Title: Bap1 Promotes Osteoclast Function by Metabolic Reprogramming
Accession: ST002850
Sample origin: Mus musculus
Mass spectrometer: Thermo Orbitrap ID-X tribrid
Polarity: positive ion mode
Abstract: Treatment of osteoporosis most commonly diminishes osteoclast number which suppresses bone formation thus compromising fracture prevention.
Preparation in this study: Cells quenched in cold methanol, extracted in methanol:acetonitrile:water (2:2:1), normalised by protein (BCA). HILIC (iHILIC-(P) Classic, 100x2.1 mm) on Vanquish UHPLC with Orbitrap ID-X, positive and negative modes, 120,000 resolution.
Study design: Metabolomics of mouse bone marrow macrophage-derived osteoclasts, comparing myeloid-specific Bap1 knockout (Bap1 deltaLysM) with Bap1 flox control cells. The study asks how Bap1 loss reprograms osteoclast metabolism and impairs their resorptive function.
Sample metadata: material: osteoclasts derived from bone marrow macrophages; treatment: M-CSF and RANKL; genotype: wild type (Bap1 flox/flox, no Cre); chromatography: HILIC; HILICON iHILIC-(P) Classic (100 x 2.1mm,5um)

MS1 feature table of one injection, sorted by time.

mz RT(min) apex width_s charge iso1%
97.040 9.60 5.0e3 80 - -
288.679 9.60 4.4e3 13 - -
200.128 9.60 4.1e3 88 - -
85.040 9.60 3.8e3 19 - -
183.102 9.60 3.5e3 23 - -
103.087 9.63 6.6e3 15 - -
382.903 9.63 5.8e3 94 - -
283.164 9.63 5.7e3 17 - -
100.051 9.63 5.4e3 42 - -
596.852 9.63 5.0e3 54 - -
258.666 9.63 4.5e3 10 - -
393.907 9.63 4.5e3 56 - -
187.108 9.63 4.2e3 32 - -
390.882 9.63 3.5e3 32 - -
286.182 9.67 5.3e3 13 - -
111.080 9.67 5.3e3 15 - -
228.656 9.67 5.2e3 10 - -
161.096 9.67 4.3e3 48 - -
794.754 9.67 3.3e3 11 - -
119.086 9.67 3.1e3 19 - -
264.666 9.70 1.5e4 19 - -
109.101 9.70 6.0e3 70 - -
482.862 9.70 6.0e3 46 - -
193.133 9.70 6.0e3 36 - -
199.132 9.70 5.9e3 21 - -
324.909 9.70 5.5e3 44 - -
478.848 9.70 4.2e3 42 - -
297.242 9.70 4.1e3 11 - -
188.070 9.73 6.6e3 113 - -
94.065 9.73 6.3e3 56 - -
676.712 9.73 5.4e3 33 - -
710.076 9.73 5.3e3 25 - -
119.060 9.73 4.4e3 65 - -
618.791 9.73 4.2e3 61 - -
410.041 9.73 3.8e3 57 - -
102.128 9.76 8.2e4 15 - -
198.953 9.76 7.7e4 48 - -
114.066 9.76 7.6e4 17 1 6
123.080 9.76 3.6e4 21 - -
222.656 9.76 2.9e4 21 2 17
133.097 9.76 2.7e4 15 - -
132.077 9.76 1.4e4 15 - -
141.113 9.76 9.7e3 11 - -
194.085 9.76 9.6e3 148 - -
401.879 9.76 7.1e3 19 - -
750.790 9.76 5.8e3 33 - -
338.342 9.76 5.2e3 44 - -
618.834 9.76 4.4e3 17 - -
212.165 9.76 4.4e3 65 - -
656.775 9.76 4.3e3 19 - -
658.826 9.76 4.3e3 29 - -
146.118 9.76 4.0e3 102 - -
313.176 9.76 3.0e3 10 - -
146.980 9.79 1.7e5 36 - -
97.076 9.79 2.9e4 152 - -
572.863 9.79 2.1e4 112 - -
109.076 9.79 1.8e4 178 - -
236.938 9.79 1.8e4 184 - -
145.986 9.79 1.7e4 118 - -
127.087 9.79 1.6e4 92 - -
442.870 9.79 6.3e3 92 - -
228.145 9.79 5.9e3 17 - -
244.650 9.79 5.5e3 25 - -
139.098 9.79 4.9e3 155 - -
150.103 9.79 4.7e3 86 - -
150.066 9.79 4.2e3 23 - -
255.159 9.79 4.1e3 23 - -
167.093 9.79 4.0e3 23 - -
116.037 9.79 3.9e3 54 - -
594.833 9.79 3.2e3 21 - -
255.097 9.83 3.8e4 15 1 13
139.018 9.83 7.7e3 178 - -
142.098 9.83 5.4e3 61 - -
253.965 9.83 5.1e3 40 - -
278.211 9.83 4.1e3 56 - -
376.893 9.83 3.4e3 33 - -
169.076 9.83 3.0e3 17 - -
264.679 9.86 5.4e3 21 - -
135.092 9.86 4.8e3 27 - -
398.875 9.86 4.6e3 25 - -
186.124 9.86 4.0e3 52 - -
204.138 9.89 3.8e3 59 - -
162.103 9.89 3.5e3 52 - -
111.080 9.92 7.7e3 15 - -
128.107 9.92 4.6e3 61 - -
85.040 9.92 3.9e3 23 - -
140.002 9.92 3.6e3 25 - -
393.920 9.92 3.5e3 33 - -
140.071 9.92 3.4e3 35 - -
184.133 9.92 3.3e3 19 - -
161.128 9.95 5.5e4 8 - -
160.076 9.95 1.1e4 23 - -
189.135 9.95 8.9e3 13 - -
98.060 9.95 8.8e3 125 - -
460.880 9.95 6.1e3 35 - -
88.087 9.95 5.7e3 23 - -
434.855 9.95 4.9e3 73 - -
100.024 9.95 4.7e3 121 - -
130.050 9.95 4.5e3 73 - -
180.102 9.95 3.4e3 35 - -
91.029 9.99 3.9e4 12 - -
144.102 9.99 2.1e4 17 - -
135.067 9.99 6.2e3 88 - -
155.093 10.02 3.5e3 13 - -
158.081 10.02 3.5e3 48 - -
219.994 10.02 3.5e3 52 - -
132.077 10.05 1.0e4 44 - -
520.847 10.05 4.6e3 29 - -
297.242 10.05 4.5e3 44 - -
106.086 10.05 4.5e3 27 - -
236.156 10.05 4.2e3 13 - -
277.927 10.05 3.8e3 19 - -
147.076 10.05 3.5e3 42 - -
147.055 10.05 3.4e3 21 - -
147.092 10.05 3.0e3 36 - -
403.233 10.05 3.0e3 13 - -
246.181 10.08 1.7e5 12 1 10
130.109 10.08 1.2e5 40 - -
114.066 10.08 7.5e4 13 - -
91.029 10.08 4.4e4 15 - -
223.148 10.08 2.9e4 19 2 23
112.087 10.08 1.5e4 256 - -
440.863 10.08 7.1e3 54 - -
69.045 10.08 6.3e3 99 - -
320.894 10.08 5.2e3 19 - -
177.102 10.08 4.7e3 19 - -
182.154 10.08 4.7e3 169 - -
445.289 10.08 4.6e3 17 - -
187.108 10.08 3.9e3 40 - -
229.199 10.08 3.1e3 27 - -
214.634 10.11 8.8e3 15 - -
113.060 10.11 4.0e3 13 - -
99.044 10.11 3.8e3 23 - -
161.082 10.11 3.6e3 10 - -
155.118 10.11 3.4e3 15 - -
418.881 10.15 2.0e4 73 - -
111.080 10.15 5.3e3 10 - -
317.193 10.15 4.8e3 23 - -
258.891 10.15 4.0e3 42 - -
127.061 10.15 3.5e3 54 - -
258.156 10.15 3.1e3 13 - -
390.882 10.15 3.1e3 15 - -
220.118 10.15 3.0e3 23 - -
89.035 10.15 3.0e3 15 - -
721.507 10.18 4.9e3 111 - -
300.202 10.18 4.0e3 154 - -
284.177 10.21 8.4e3 25 - -
126.091 10.21 4.5e3 36 - -
100.087 10.21 4.2e3 67 - -
238.153 10.24 1.5e4 19 2 30
106.053 10.24 7.9e3 71 - -
103.956 10.24 7.4e3 52 - -
812.761 10.24 3.4e3 10 - -
614.816 10.27 2.4e4 12 - -
460.834 10.27 2.3e4 12 - -
658.781 10.27 7.6e3 12 - -
502.790 10.27 4.5e3 8 - -
154.098 10.27 4.3e3 40 - -
321.913 10.27 3.5e3 15 - -
262.888 10.31 9.5e4 12 - -
102.128 10.31 7.0e4 27 - -
433.897 10.31 6.4e4 12 - -
438.853 10.31 3.4e4 13 - -
193.998 10.31 3.3e4 206 - -
284.870 10.31 3.0e4 12 - -
592.834 10.31 2.2e4 12 - -
514.858 10.31 1.5e4 8 - -
274.959 10.31 1.3e4 10 - -
519.814 10.31 1.1e4 8 - -
673.796 10.31 1.0e4 8 - -
259.937 10.31 1.0e4 12 - -
636.798 10.31 9.7e3 13 - -
695.778 10.31 9.5e3 8 - -
482.816 10.31 8.2e3 13 - -
475.854 10.31 7.9e3 13 - -
306.852 10.31 6.7e3 12 - -
609.861 10.31 6.7e3 10 - -
497.832 10.31 6.5e3 8 - -
480.808 10.31 6.1e3 15 - -
524.770 10.31 5.9e3 8 - -
455.879 10.31 5.3e3 12 - -
80.049 10.31 5.1e3 84 - -
278.862 10.31 5.1e3 10 - -
228.159 10.31 4.6e3 75 - -
300.844 10.31 4.3e3 10 - -
161.107 10.31 3.3e3 15 - -
325.161 10.34 2.8e4 13 - -
279.915 10.34 5.6e3 10 - -
660.744 10.34 4.3e3 10 - -
101.060 10.34 3.7e3 100 - -
562.976 10.40 5.1e3 10 - -
153.102 10.40 4.6e3 113 - -
263.166 10.40 4.0e3 19 - -
193.108 10.40 3.8e3 25 - -
146.980 10.43 1.5e5 17 - -
102.128 10.43 6.5e4 8 - -
206.154 10.43 7.7e3 110 - -
408.994 10.43 5.3e3 8 - -
153.077 10.43 4.8e3 15 - -
111.080 10.43 4.5e3 17 - -
